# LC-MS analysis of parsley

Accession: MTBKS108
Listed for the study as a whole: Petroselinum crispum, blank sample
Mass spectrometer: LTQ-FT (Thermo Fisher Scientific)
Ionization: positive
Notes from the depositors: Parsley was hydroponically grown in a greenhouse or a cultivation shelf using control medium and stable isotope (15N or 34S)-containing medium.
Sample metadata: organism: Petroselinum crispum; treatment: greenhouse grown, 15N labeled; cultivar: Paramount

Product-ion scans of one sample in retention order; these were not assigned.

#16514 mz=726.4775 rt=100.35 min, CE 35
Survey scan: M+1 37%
mz,intensity
423.2978,3
449.7208,3
467.3885,2
507.4016,2
511.3593,11
522.5514,4
525.4811,3
529.4856,100
537.8218,4
547.4721,2
551.4613,2
561.4575,22
562.4632,11
585.5743,3
591.5500,2
638.6121,3
665.7516,3
673.4833,25
691.2237,8
693.9538,4
708.2377,10
708.9266,6

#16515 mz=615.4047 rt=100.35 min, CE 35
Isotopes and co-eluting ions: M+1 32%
mz,intensity
237.0694,8
320.3039,7
389.3102,7
397.1416,23
412.2874,7
445.5331,7
473.3032,8
485.2525,9
505.3318,6
515.0450,7
527.4733,11
529.3819,10
541.3476,9
543.5987,13
557.4425,42
558.5138,24
559.4739,35
571.4271,7
573.3594,15
574.8519,14
580.4539,7
599.3842,100

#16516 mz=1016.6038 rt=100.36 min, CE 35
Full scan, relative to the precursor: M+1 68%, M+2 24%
mz,intensity
323.2486,44
392.2983,39
449.1855,24
479.4341,47
491.0153,18
548.3917,31
655.4382,16
690.4222,100
705.4717,39
731.9952,34
747.8528,78
805.6332,34
832.8871,49
869.7906,26
873.4463,38
913.5387,31
953.8955,47
955.0692,71
956.6305,74
957.3071,24
970.2439,38

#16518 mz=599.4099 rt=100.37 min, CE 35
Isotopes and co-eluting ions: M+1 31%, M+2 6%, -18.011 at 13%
mz,intensity
247.2012,21
261.3023,46
279.2078,19
285.2003,19
319.2488,100
337.2070,28
351.2816,17
375.1941,19
377.0656,50
381.2138,33
391.2254,26
416.9977,19
439.2957,18
467.3392,19
486.5525,21
497.3022,21
507.4711,30
511.5314,25
539.3522,27
541.4672,47
555.4072,26
581.4300,93

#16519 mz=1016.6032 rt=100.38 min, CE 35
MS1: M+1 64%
mz,intensity
464.5294,41
630.7623,25
667.3491,41
718.9935,64
750.2738,87
820.5166,58
846.8324,39
895.8973,77
914.1292,40
941.8730,100

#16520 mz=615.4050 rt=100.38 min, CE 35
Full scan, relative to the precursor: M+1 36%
mz,intensity
209.2411,10
267.1513,9
269.1976,11
345.4109,8
387.4426,9
396.6592,7
397.4026,13
399.4280,10
413.4249,13
441.2274,9
475.4523,7
487.1394,10
501.2832,7
519.5553,12
525.3995,8
529.0466,12
541.7903,7
543.1974,18
559.3338,56
573.3804,8
581.3438,15
599.3998,100

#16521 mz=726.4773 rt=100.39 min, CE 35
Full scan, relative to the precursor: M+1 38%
mz,intensity
337.4161,25
405.4465,25
407.4136,19
439.2867,19
481.3355,40
493.3114,18
519.4644,27
527.0402,50
529.2447,18
530.3716,81
563.3505,57
564.0761,19
565.2204,19
579.2503,21
607.3548,21
639.4174,31
665.6496,19
667.5302,27
669.2973,26
695.2122,38
708.7375,32
709.3935,100

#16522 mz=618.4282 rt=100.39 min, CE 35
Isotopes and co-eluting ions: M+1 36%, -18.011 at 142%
mz,intensity
207.2427,11
284.1185,13
314.9761,13
329.3852,11
351.3085,17
352.0802,14
398.3027,19
427.2933,15
499.4309,13
505.9890,15
520.2895,16
526.1559,12
544.4237,18
558.6658,21
559.3708,38
561.5529,12
572.2408,12
576.3901,13
582.3369,15
588.7425,20
600.3500,100
601.7661,13

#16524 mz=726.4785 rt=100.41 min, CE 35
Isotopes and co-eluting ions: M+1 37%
mz,intensity
227.0076,31
367.2960,35
385.3898,30
421.2256,38
471.0189,46
484.4589,27
486.0466,38
525.7676,30
530.4133,55
539.2776,27
561.5491,38
575.0848,33
593.3530,34
597.1760,33
639.3376,25
653.2605,32
667.4911,74
669.3877,85
681.8699,36
683.3378,27
695.3813,90
709.2766,100

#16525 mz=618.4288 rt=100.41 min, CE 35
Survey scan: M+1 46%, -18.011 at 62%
mz,intensity
283.2625,6
316.0604,5
364.3972,8
368.3604,8
398.3568,13
399.1962,6
432.4788,6
485.4954,5
488.0867,11
491.1093,7
526.5161,5
530.4286,12
536.1537,5
556.5202,10
557.6838,8
560.5884,11
572.4716,9
574.4758,7
582.3510,15
600.2277,100
600.8918,5
601.6115,6

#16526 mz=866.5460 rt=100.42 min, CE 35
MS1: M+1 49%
mz,intensity
323.1899,5
507.4764,100
521.2283,6
548.4182,10
635.7370,5
641.5192,9
651.4770,24
652.4865,6
657.2507,6
669.1326,7
676.3341,8
702.4753,6
704.8321,6
736.0538,5
748.7886,6
804.4555,5
806.8170,6
816.4214,5
831.0986,22
847.3430,5
848.7237,22
849.3893,5

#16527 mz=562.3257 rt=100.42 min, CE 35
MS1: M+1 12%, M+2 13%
mz,intensity
221.1643,30
234.9356,71
265.1241,17
281.2299,10
283.1011,19
297.2179,11
309.3751,10
322.9865,89
365.2185,92
367.0259,12
412.7333,21
417.0535,14
475.9875,16
487.3799,11
502.7101,46
503.5817,36
504.4206,25
526.8103,38
533.5856,13
543.3366,100
544.4221,39
545.2814,23

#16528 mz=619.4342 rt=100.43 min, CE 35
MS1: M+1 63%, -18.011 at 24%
mz,intensity
355.1433,11
385.2231,10
390.3508,11
391.2983,11
401.2927,11
403.1650,10
405.3848,9
433.3740,16
470.9746,23
473.2394,20
479.0426,11
505.4210,17
519.3920,15
531.5242,12
545.6154,10
557.4592,33
559.3833,24
561.4891,100
573.3705,23
575.2481,41
601.3920,86
604.1212,12

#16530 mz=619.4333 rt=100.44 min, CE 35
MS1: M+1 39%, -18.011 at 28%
mz,intensity
321.3629,6
359.2747,5
383.1451,6
403.3603,6
415.3105,8
437.3879,7
455.1880,10
465.2184,6
485.2708,7
489.2708,10
507.6605,7
522.6474,7
527.0599,14
531.0097,27
531.6828,8
533.5126,13
557.8503,8
559.5616,29
561.4260,34
575.6065,6
583.3141,14
601.4384,100

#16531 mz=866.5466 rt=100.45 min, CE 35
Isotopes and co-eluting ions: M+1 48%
mz,intensity
278.1389,23
313.2047,31
350.3951,25
412.1036,23
485.5374,28
496.6072,18
503.5695,18
507.4088,91
604.2933,26
633.3011,19
648.1495,30
651.3762,24
669.0793,35
675.9660,33
678.8804,19
722.3654,19
806.4330,36
813.0971,42
828.6591,21
830.8619,91
848.6183,100
849.5781,45

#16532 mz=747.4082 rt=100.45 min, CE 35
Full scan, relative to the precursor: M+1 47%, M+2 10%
mz,intensity
353.1039,13
354.0274,10
365.2490,10
374.2864,11
397.0051,12
469.0286,24
515.3489,17
535.2275,64
547.1776,52
573.4996,11
613.1868,13
635.2445,27
647.7564,15
685.7368,20
686.8425,13
687.5695,46
688.5139,18
689.6467,22
715.5778,10
728.6240,44
729.4417,100
730.3564,26

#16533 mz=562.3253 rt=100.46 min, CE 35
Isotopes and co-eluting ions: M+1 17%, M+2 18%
mz,intensity
191.0703,12
234.9578,85
277.1598,14
281.2403,11
306.7885,14
309.0150,24
323.0419,100
347.0894,11
352.8607,23
365.1583,64
392.2385,13
412.7397,21
419.2502,12
462.3884,23
473.3975,16
499.2242,12
503.0318,81
519.3539,15
526.8431,27
530.2853,12
543.5942,64
544.5164,58

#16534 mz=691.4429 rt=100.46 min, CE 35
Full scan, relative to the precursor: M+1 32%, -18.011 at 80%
mz,intensity
365.2599,7
375.4302,7
381.2987,7
387.4392,8
391.6651,8
435.5153,10
455.3790,11
501.5043,16
507.4141,7
529.3685,33
531.3442,9
545.3710,13
547.4883,18
587.5258,7
603.3818,13
617.3710,12
629.0180,13
631.3773,32
637.4629,23
647.5200,12
655.5355,15
673.4897,100

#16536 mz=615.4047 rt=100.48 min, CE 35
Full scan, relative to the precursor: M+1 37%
mz,intensity
182.1422,8
260.1886,7
276.3068,7
290.1175,9
353.2657,7
354.2978,11
364.0374,9
376.1759,10
384.3404,10
390.3156,7
392.4263,7
430.4539,8
510.7053,8
522.2064,10
528.8410,9
530.7548,7
556.1638,7
557.9954,68
558.6593,98
580.5200,12
597.2828,7
598.4460,100

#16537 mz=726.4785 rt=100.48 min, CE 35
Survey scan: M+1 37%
mz,intensity
256.2424,34
340.9952,22
400.8464,21
515.2469,29
540.6268,26
545.5538,32
568.5424,35
571.0717,29
593.2737,30
594.1492,24
642.0468,23
648.5919,43
654.2052,34
667.2499,44
668.6153,23
670.4995,72
684.5932,53
686.2807,29
692.0605,29
696.3165,85
710.1636,56
711.0056,100

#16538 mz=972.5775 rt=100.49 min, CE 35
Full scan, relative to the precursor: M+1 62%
mz,intensity
279.1719,21
307.0247,39
366.8625,53
472.4542,40
548.3929,25
610.6942,37
647.1052,53
657.7612,39
681.0055,20
775.7205,24
786.9786,47
828.7217,20
899.0134,29
914.3357,100
915.5782,31
928.9651,55
936.6841,30

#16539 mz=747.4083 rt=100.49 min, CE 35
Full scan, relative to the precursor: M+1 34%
mz,intensity
435.5173,12
449.5062,13
469.1976,63
481.0950,11
535.2651,100
543.2609,13
547.2293,44
589.2888,18
603.6720,12
629.1608,19
645.4611,12
659.5857,20
673.3348,11
685.2023,12
686.4532,35
687.5773,40
689.6390,16
692.9471,14
710.9447,13
728.7598,91
729.4989,65
730.4601,22

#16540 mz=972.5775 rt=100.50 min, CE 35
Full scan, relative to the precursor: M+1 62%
mz,intensity
310.1888,46
323.9579,42
351.0345,25
410.4727,31
413.9449,25
447.2396,33
455.2733,85
456.1467,42
485.0162,100
496.9010,26
580.2581,21
603.4521,30
751.7693,33
769.6391,29
809.5618,81
838.9485,34
854.0082,40
866.1611,36
871.4214,21
897.5819,22
915.9156,44
955.4338,27

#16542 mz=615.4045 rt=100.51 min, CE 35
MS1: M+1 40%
mz,intensity
196.9258,5
243.2686,5
276.3082,5
309.3755,6
335.3942,5
376.1246,9
406.1101,5
429.4781,7
430.4221,13
445.4646,5
446.3447,6
484.6695,7
503.2624,6
512.3904,5
518.2549,6
527.9067,6
556.6951,6
557.4974,9
558.4655,100
598.4999,78
599.4221,5
600.7103,6

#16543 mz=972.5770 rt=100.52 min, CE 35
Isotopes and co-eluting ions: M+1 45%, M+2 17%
mz,intensity
304.7314,56
307.3582,61
323.0894,66
348.6833,42
410.8386,95
506.0433,20
515.4251,53
520.4257,45
538.0411,58
671.6686,34
681.3702,31
695.3762,33
800.8090,66
864.5955,44
866.7773,63
914.2064,100
953.7495,31

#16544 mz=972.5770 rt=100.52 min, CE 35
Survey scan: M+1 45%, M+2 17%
mz,intensity
305.0882,40
309.2603,35
324.8908,40
348.7182,60
350.9466,97
394.3539,42
438.1450,32
495.8032,25
541.2454,40
543.3171,51
561.6221,37
643.8276,100
693.2116,32
720.6829,25
734.6838,38
741.3752,41
799.3123,31
809.5057,73
910.6591,33
913.8090,85
916.0701,44
954.6250,42

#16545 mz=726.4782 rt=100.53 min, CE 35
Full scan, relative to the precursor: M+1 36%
mz,intensity
234.9936,15
397.2195,14
422.9702,20
428.1102,29
452.2180,21
509.0974,13
546.2312,17
548.1884,13
594.5765,29
596.3676,18
629.6385,19
642.8695,14
651.1941,18
667.7355,12
669.4899,21
675.2963,12
678.4745,44
682.2609,11
683.5728,34
684.4190,29
710.6220,100
711.5498,15

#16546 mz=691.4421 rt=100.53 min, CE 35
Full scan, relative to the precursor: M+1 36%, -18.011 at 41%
mz,intensity
267.1502,12
337.1497,19
393.3780,12
399.4714,10
431.3041,17
455.7908,11
477.3061,12
503.3207,21
519.2770,26
529.3137,85
547.2650,20
592.0366,11
613.3987,14
617.4799,25
628.0663,14
631.4905,36
632.5945,11
633.5107,13
647.5744,12
655.2997,31
672.5452,17
673.4964,100

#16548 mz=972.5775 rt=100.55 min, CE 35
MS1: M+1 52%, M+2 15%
mz,intensity
277.1732,28
280.1064,32
309.1492,25
368.0645,38
394.3497,34
456.4241,25
495.4020,33
497.0501,25
566.4315,28
615.3886,28
662.9818,32
697.3648,82
801.0072,28
866.4708,45
887.8178,24
911.5590,36
912.4612,25
913.9163,97
915.7365,33
916.8020,18
932.7232,26
956.6463,100

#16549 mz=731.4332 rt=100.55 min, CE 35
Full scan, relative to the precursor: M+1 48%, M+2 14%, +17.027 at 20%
mz,intensity
453.2764,38
519.3091,100
